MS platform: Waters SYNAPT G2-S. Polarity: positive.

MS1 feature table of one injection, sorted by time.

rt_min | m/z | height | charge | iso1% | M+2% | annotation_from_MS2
13.92 | 963.794 | 8.5e2 | - | - | - |
13.92 | 740.524 | 7.5e2 | - | - | - |
13.92 | 371.325 | 6.7e2 | - | - | - |
13.92 | 950.796 | 5.6e2 | - | - | - |
13.92 | 725.509 | 5.3e2 | - | - | - |
13.92 | 665.546 | 5.0e2 | - | - | - |
13.92 | 871.594 | 4.5e2 | - | - | - |
13.92 | 929.718 | 4.4e2 | - | - | - |
13.92 | 944.480 | 4.3e2 | - | - | - |
13.98 | 666.406 | 8.7e2 | - | - | - |
13.98 | 772.511 | 6.3e2 | - | - | - |
13.98 | 907.029 | 6.1e2 | - | - | - |
13.98 | 549.485 | 6.1e2 | - | - | - |
13.98 | 628.812 | 5.0e2 | - | - | - |
13.98 | 764.635 | 4.6e2 | - | - | - |
14.01 | 607.351 | 3.9e3 | 1 | 32 | - |
14.01 | 627.572 | 2.4e3 | - | - | - |
14.01 | 629.331 | 2.3e3 | 1 | 30 | - |
14.01 | 270.277 | 1.7e3 | - | - | - |
14.01 | 280.095 | 1.1e3 | - | - | - |
14.01 | 810.521 | 7.9e2 | 1 | 57 | - |
14.01 | 949.517 | 5.1e2 | 1 | 58 | - |
14.01 | 851.558 | 4.8e2 | - | - | - |
14.01 | 713.514 | 4.8e2 | - | - | - |
14.01 | 852.500 | 4.7e2 | - | - | - |
14.01 | 563.499 | 4.6e2 | - | - | - |
14.01 | 606.549 | 4.6e2 | - | - | - |
14.01 | 369.352 | 4.5e2 | - | - | - |
14.01 | 923.500 | 4.2e2 | - | - | - |
14.01 | 566.318 | 4.1e2 | - | - | - |
14.01 | 921.622 | 3.9e2 | - | - | - |
14.01 | 927.700 | 3.8e2 | - | - | - |
14.04 | 615.529 | 1.3e3 | 1 | 38 | - |
14.04 | 627.459 | 1.1e3 | - | - | - |
14.04 | 870.556 | 6.7e2 | - | - | - |
14.04 | 584.322 | 6.2e2 | - | - | - |
14.04 | 645.307 | 4.1e2 | - | - | - |
14.08 | 767.653 | 1.8e3 | - | - | - |
14.08 | 907.526 | 1.3e3 | - | - | - |
14.08 | 927.719 | 8.9e2 | - | - | - |
14.08 | 615.535 | 7.3e2 | - | - | - |
14.08 | 604.597 | 6.4e2 | - | - | - |
14.08 | 906.535 | 5.5e2 | - | - | - |
14.08 | 814.504 | 5.1e2 | - | - | - |
14.08 | 820.599 | 4.8e2 | 1 | 56 | - |
14.08 | 533.417 | 4.5e2 | - | - | - |
14.08 | 149.023 | 3.9e2 | - | - | - |
14.08 | 787.574 | 3.8e2 | - | - | - |
14.11 | 911.547 | 1.5e4 | - | - | - |
14.11 | 886.544 | 1.8e3 | - | - | - |
14.11 | 589.515 | 1.6e3 | - | - | - |
14.11 | 913.569 | 1.1e3 | - | - | - |
14.11 | 589.483 | 1.0e3 | - | - | - |
14.11 | 646.546 | 8.6e2 | - | - | - |
14.11 | 468.379 | 6.7e2 | - | - | - |
14.11 | 552.504 | 6.4e2 | - | - | - |
14.11 | 909.492 | 5.7e2 | - | - | - |
14.11 | 870.720 | 4.2e2 | - | - | - |
14.11 | 627.896 | 4.2e2 | - | - | - |
14.11 | 929.737 | 4.0e2 | - | - | - |
14.11 | 598.486 | 3.9e2 | - | - | - |
14.14 | 797.524 | 1.6e3 | 1 | 51 | - |
14.14 | 935.554 | 1.4e3 | 1 | 59 | - |
14.14 | 615.498 | 9.8e2 | - | - | - |
14.14 | 625.511 | 9.7e2 | - | - | - |
14.14 | 850.552 | 7.3e2 | - | - | - |
14.14 | 883.526 | 6.4e2 | - | - | - |
14.14 | 861.541 | 5.4e2 | - | - | - |
14.14 | 627.365 | 5.0e2 | - | - | - |
14.14 | 876.503 | 4.7e2 | - | - | - |
14.14 | 340.289 | 4.6e2 | - | - | - |
14.14 | 947.793 | 3.9e2 | - | - | - |
14.14 | 762.527 | 3.9e2 | - | - | - |
14.20 | 932.616 | 5.2e3 | 1 | 65 | 20 |
14.20 | 383.328 | 1.6e3 | 1 | 41 | - |
14.20 | 874.491 | 9.8e2 | - | - | - |
14.20 | 949.503 | 9.8e2 | - | - | - |
14.20 | 964.797 | 5.6e2 | 1 | 80 | - |
14.20 | 909.610 | 5.6e2 | - | - | - |
14.20 | 343.261 | 5.3e2 | - | - | - |
14.20 | 270.230 | 4.9e2 | - | - | - |
14.20 | 465.354 | 4.7e2 | - | - | - |
14.20 | 627.708 | 4.5e2 | - | - | - |
14.20 | 628.298 | 4.4e2 | - | - | - |
14.20 | 576.566 | 4.1e2 | - | - | - |
14.20 | 604.295 | 4.1e2 | - | - | - |
14.20 | 505.387 | 4.1e2 | - | - | - |
14.20 | 909.668 | 4.0e2 | - | - | - |
14.23 | 909.541 | 9.6e4 | 1 | 49 | - |
14.23 | 925.514 | 2.4e4 | 1 | 47 | 20 |
14.23 | 885.541 | 3.8e3 | - | - | - |
14.23 | 858.520 | 3.7e3 | 1 | 72 | - |
14.23 | 551.500 | 1.8e3 | - | - | - |
14.23 | 850.493 | 1.6e3 | 1 | 76 | - |
14.23 | 739.522 | 1.2e3 | - | - | - |
14.23 | 833.597 | 9.9e2 | - | - | - |
14.23 | 590.518 | 7.2e2 | - | - | - |
14.23 | 430.386 | 7.0e2 | - | - | - |
14.23 | 327.233 | 6.1e2 | - | - | - |
14.23 | 813.498 | 5.8e2 | - | - | - |
14.23 | 282.279 | 5.6e2 | - | - | - |
14.23 | 906.526 | 5.4e2 | - | - | - |
14.23 | 738.622 | 5.2e2 | 1 | 63 | - |
14.23 | 628.935 | 5.2e2 | - | - | - |
14.23 | 301.284 | 5.1e2 | - | - | - |
14.23 | 627.880 | 4.6e2 | - | - | - |
14.23 | 628.225 | 4.5e2 | - | - | - |
14.23 | 649.504 | 4.2e2 | - | - | - |
14.23 | 628.452 | 4.2e2 | 3 | 133 | - |
14.23 | 871.590 | 4.0e2 | - | - | - |
14.27 | 577.515 | 9.3e3 | 1 | 47 | 10 |
14.27 | 834.520 | 6.3e3 | 1 | 52 | - |
14.27 | 912.550 | 3.5e3 | 1 | 31 | - |
14.27 | 931.521 | 1.8e3 | - | - | - |
14.27 | 789.542 | 1.2e3 | - | - | - |
14.27 | 771.511 | 8.1e2 | - | - | - |
14.27 | 615.489 | 7.8e2 | - | - | - |
14.27 | 943.475 | 7.3e2 | - | - | - |
14.27 | 649.516 | 6.0e2 | - | - | - |
14.27 | 768.660 | 5.7e2 | - | - | - |
14.27 | 914.573 | 5.4e2 | - | - | - |
14.27 | 627.595 | 5.2e2 | - | - | - |
14.27 | 869.534 | 5.2e2 | - | - | - |
14.27 | 929.528 | 5.1e2 | - | - | - |
14.27 | 740.635 | 5.0e2 | - | - | - |
14.27 | 909.704 | 4.7e2 | - | - | - |
14.27 | 329.247 | 4.7e2 | - | - | - |
14.27 | 271.281 | 4.1e2 | - | - | - |
14.27 | 111.091 | 3.9e2 | - | - | - |
14.30 | 933.539 | 2.0e3 | 1 | 45 | - |
14.30 | 901.516 | 1.0e3 | - | - | - |
14.30 | 628.674 | 7.8e2 | - | - | - |
14.30 | 911.732 | 6.5e2 | - | - | - |
14.30 | 875.495 | 6.2e2 | - | - | - |
14.30 | 908.522 | 6.0e2 | - | - | - |
14.30 | 665.542 | 4.6e2 | - | - | - |
14.30 | 903.522 | 4.2e2 | - | - | - |
14.30 | 483.366 | 4.0e2 | - | - | - |
14.30 | 597.487 | 3.9e2 | - | - | - |
14.34 | 771.608 | 6.6e2 | - | - | - |
14.34 | 312.360 | 6.2e2 | - | - | - |
14.34 | 627.476 | 6.0e2 | - | - | - |
14.34 | 951.522 | 4.9e2 | - | - | - |
14.37 | 688.150 | 1.3e3 | 1 | 26 | - |
14.43 | 579.515 | 6.4e2 | - | - | - |
14.43 | 964.785 | 4.0e2 | - | - | - |
14.46 | 932.526 | 1.1e3 | - | - | - |
14.46 | 604.604 | 4.1e2 | - | - | - |
14.49 | 667.526 | 1.5e3 | - | - | - |
14.49 | 187.143 | 9.1e2 | - | - | - |
14.49 | 339.226 | 7.1e2 | - | - | - |
14.53 | 98.975 | 2.6e3 | - | - | - |
14.56 | 768.118 | 3.0e4 | 1 | 22 | - | C21H37N7O16P3S+
14.56 | 428.034 | 5.3e3 | - | - | - |
14.56 | 384.563 | 3.0e3 | - | - | - |
14.65 | 759.224 | 2.8e3 | - | - | - |
14.65 | 366.137 | 1.7e3 | - | - | - |
14.75 | 922.256 | 1.6e3 | - | - | - |
